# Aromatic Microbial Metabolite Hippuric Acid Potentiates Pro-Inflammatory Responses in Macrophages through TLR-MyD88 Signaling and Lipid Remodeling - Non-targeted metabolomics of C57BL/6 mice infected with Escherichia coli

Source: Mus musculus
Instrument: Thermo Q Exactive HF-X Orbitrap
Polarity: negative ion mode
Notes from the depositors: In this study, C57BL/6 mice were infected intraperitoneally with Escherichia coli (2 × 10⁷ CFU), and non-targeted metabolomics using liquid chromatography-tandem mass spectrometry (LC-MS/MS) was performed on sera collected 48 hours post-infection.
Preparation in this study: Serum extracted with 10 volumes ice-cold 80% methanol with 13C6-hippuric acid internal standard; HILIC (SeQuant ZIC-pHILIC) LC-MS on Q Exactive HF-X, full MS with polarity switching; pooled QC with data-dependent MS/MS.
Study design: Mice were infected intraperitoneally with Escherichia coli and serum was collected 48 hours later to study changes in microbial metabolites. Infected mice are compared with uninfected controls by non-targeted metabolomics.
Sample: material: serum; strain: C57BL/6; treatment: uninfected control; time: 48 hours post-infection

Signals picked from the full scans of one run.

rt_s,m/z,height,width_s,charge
534,282.0337,5.1e5,9,-
534,444.0866,2.8e5,9,-
534,265.1481,2.5e5,17,-
535,288.0761,3.9e6,7,1
535,283.0300,2.2e6,10,1
535,463.0939,5.0e5,9,1
535,266.0884,3.0e5,9,-
535,117.9287,2.7e5,19,-
535,152.0441,2.3e5,12,-
536,361.0076,4.0e6,9,1
536,108.0125,3.0e6,8,-
536,121.0295,2.1e6,9,-
536,194.9059,1.3e6,4,-
536,278.9816,1.1e6,18,-
536,360.0112,8.4e5,9,-
536,261.0383,8.1e5,18,-
536,397.0798,6.0e5,9,-
536,379.0694,5.8e5,11,1
536,189.0882,5.5e5,8,-
536,145.0506,5.2e5,7,-
536,187.1089,3.8e5,10,-
536,362.0067,3.7e5,8,1
536,261.0640,3.6e5,4,-
536,236.0778,3.0e5,9,-
536,471.0793,2.3e5,7,-
537,91.0221,3.3e6,21,-
537,157.1234,2.7e6,8,-
537,84.0091,2.4e6,9,-
537,209.0304,2.1e6,12,1
537,217.0831,1.8e6,4,1
537,87.0452,1.5e6,66,-
537,111.0088,9.8e5,16,-
537,291.0489,4.9e5,7,-
537,110.9853,4.9e5,9,-
537,438.9849,4.2e5,7,-
537,281.9779,3.4e5,4,-
537,158.9520,3.3e5,8,-
537,297.9729,2.8e5,7,-
538,101.0608,1.8e6,26,-
538,172.9580,5.6e5,10,-
538,170.9970,4.7e5,15,-
538,390.9819,2.9e5,8,-
539,473.5425,4.2e5,8,3
539,276.0638,3.6e5,7,-
539,272.8835,3.5e5,7,-
539,372.9711,2.9e5,9,-
541,325.1256,4.2e6,9,1
541,138.0197,3.4e6,9,-
541,143.1078,2.6e6,10,-
541,217.0832,2.4e6,6,1
541,286.0030,1.3e6,13,1
541,710.8181,9.2e5,10,2
541,239.0651,2.9e5,8,-
541,130.0227,2.7e5,16,-
542,166.0180,2.5e6,6,1
542,171.1391,1.2e6,58,-
542,454.1120,3.5e5,8,-
542,157.0507,3.2e5,11,-
542,292.0588,2.8e5,12,-
543,121.0295,2.2e6,30,-
543,319.0272,1.2e6,17,-
543,324.0939,9.5e5,9,1
543,306.0768,3.1e5,13,-
543,99.0452,2.9e5,38,-
544,115.9207,4.6e5,12,-
544,144.5545,2.6e5,13,-
544,145.5720,2.6e5,10,-
544,145.0942,2.4e5,6,-
544,200.9974,2.3e5,10,-
545,152.0597,2.4e6,3,-
545,340.0676,1.1e6,11,1
545,356.1501,9.5e5,12,1
545,481.1647,5.4e5,9,1
545,329.0872,4.5e5,10,-
545,459.1702,2.8e5,11,1
545,244.9873,2.7e5,8,-
545,423.0014,2.3e5,12,-
546,143.1079,2.8e6,12,-
546,124.0403,1.2e6,30,-
546,101.0720,1.1e6,10,-
546,167.0438,1.0e6,17,-
546,493.1204,7.8e5,9,-
546,128.0546,7.2e5,9,-
546,125.0356,6.7e5,10,-
546,327.0131,3.6e5,11,-
546,347.0508,2.9e5,10,-
547,188.0565,3.2e6,10,1
547,175.0248,9.2e5,13,-
547,165.0193,2.9e5,80,-
547,131.0006,2.9e5,6,-
547,495.1158,2.8e5,9,-
548,191.0198,3.5e6,13,-
548,145.0584,1.8e6,11,-
548,367.1055,1.7e6,4,-
548,263.0093,7.7e5,9,-
548,145.0559,7.5e5,6,-
548,145.0749,5.3e5,11,-
548,145.0678,5.0e5,9,-
548,307.1149,4.5e5,8,-
548,107.0251,4.3e5,10,-
548,146.0414,3.1e5,6,-
549,146.0586,2.2e6,9,-
549,145.0474,7.4e5,6,1
549,146.0423,6.2e5,8,-
549,145.0724,3.5e5,4,-
549,660.2940,3.3e5,9,2
549,336.0791,3.0e5,9,-
549,439.8591,2.3e5,6,3
549,145.0771,2.3e5,6,-
551,219.1756,4.3e6,29,-
551,174.9567,2.4e6,18,-
551,314.0972,1.9e6,9,1
551,146.0486,7.1e5,9,-
551,107.0665,7.1e5,8,-
551,188.1041,6.6e5,9,-
551,151.0563,5.1e5,8,-
551,134.0491,4.8e5,10,-
551,145.0668,4.0e5,11,-
551,348.0349,3.9e5,8,-
551,103.0531,2.7e5,9,-
552,93.0346,4.3e6,28,-
552,138.0197,3.8e6,13,-
552,91.0221,3.2e6,17,-
552,157.1234,3.1e6,25,-
552,151.0626,2.0e6,9,-
552,315.0811,8.0e5,8,-
552,337.0633,2.6e5,7,-
552,321.0949,2.6e5,6,-
553,129.0324,2.8e5,10,-
553,204.0514,2.4e5,11,-
554,247.0937,2.6e6,8,1
554,336.8986,4.7e5,16,1
554,168.0278,4.5e5,9,-
554,240.0008,4.2e5,8,-
554,155.0350,3.1e5,8,-
554,261.0729,2.8e5,8,-
555,76.9701,9.0e5,22,-
555,227.0440,4.7e5,9,-
555,299.0974,3.9e5,6,-
555,320.0111,3.7e5,7,-
555,250.0100,2.4e5,6,-
556,228.0281,5.1e5,6,-
556,114.0196,4.9e5,11,-
556,896.9070,4.5e5,10,2
556,265.0831,4.4e5,9,1
556,458.1799,3.8e5,9,1
556,305.0116,2.3e5,8,-
557,193.0354,1.1e6,15,1
557,159.0298,1.1e6,3,-
557,113.0356,8.4e5,9,-
558,153.0281,2.5e5,8,-
560,78.9591,4.4e6,6,-
560,214.0487,3.5e6,5,-
560,160.0615,3.2e6,5,-
560,204.9128,1.1e6,5,-
560,260.0235,9.0e5,11,-
560,213.0283,7.6e5,9,-
560,340.9031,6.7e5,10,-
560,184.9386,6.1e5,10,-
560,262.9258,3.3e5,12,-
560,235.0103,3.3e5,8,-
560,392.8843,3.2e5,14,1
561,115.0764,1.9e6,7,-
561,296.8962,1.5e6,14,-
561,159.9516,4.5e5,12,-
561,292.0628,3.9e5,11,-
561,140.9415,3.7e5,11,-
561,160.9489,2.9e5,12,-
562,180.9000,2.7e6,8,-
562,101.0608,1.7e6,6,-
562,282.8903,1.6e6,8,-
562,115.0400,9.8e5,7,-
562,258.8774,4.2e5,8,-
562,326.8972,3.5e5,7,-
562,300.9009,3.0e5,8,-
562,244.9388,2.9e5,6,-
562,181.9002,2.7e5,10,-
562,286.8950,2.7e5,6,-
562,418.8808,2.6e5,12,1
562,374.8737,2.6e5,14,1
562,223.9232,2.3e5,7,-
563,219.1755,4.0e6,7,-
563,237.9290,8.0e5,14,1
564,174.9567,2.1e6,7,-
564,101.0244,1.4e6,24,-
564,130.0509,1.1e6,9,-
564,242.0437,4.4e5,8,-
564,218.9189,3.1e5,15,-
564,241.0121,3.1e5,8,-
564,297.8957,2.4e5,12,-
565,147.0299,3.9e6,12,-
565,84.0091,2.7e6,34,-
565,332.9175,1.4e6,12,1
565,89.0244,1.4e6,11,-
565,74.0247,1.3e6,5,-
565,314.9069,1.3e6,14,-
565,254.9401,9.5e5,14,-
565,75.0087,8.0e5,114,-
565,142.0509,5.2e5,45,-
565,261.0381,5.0e5,14,-
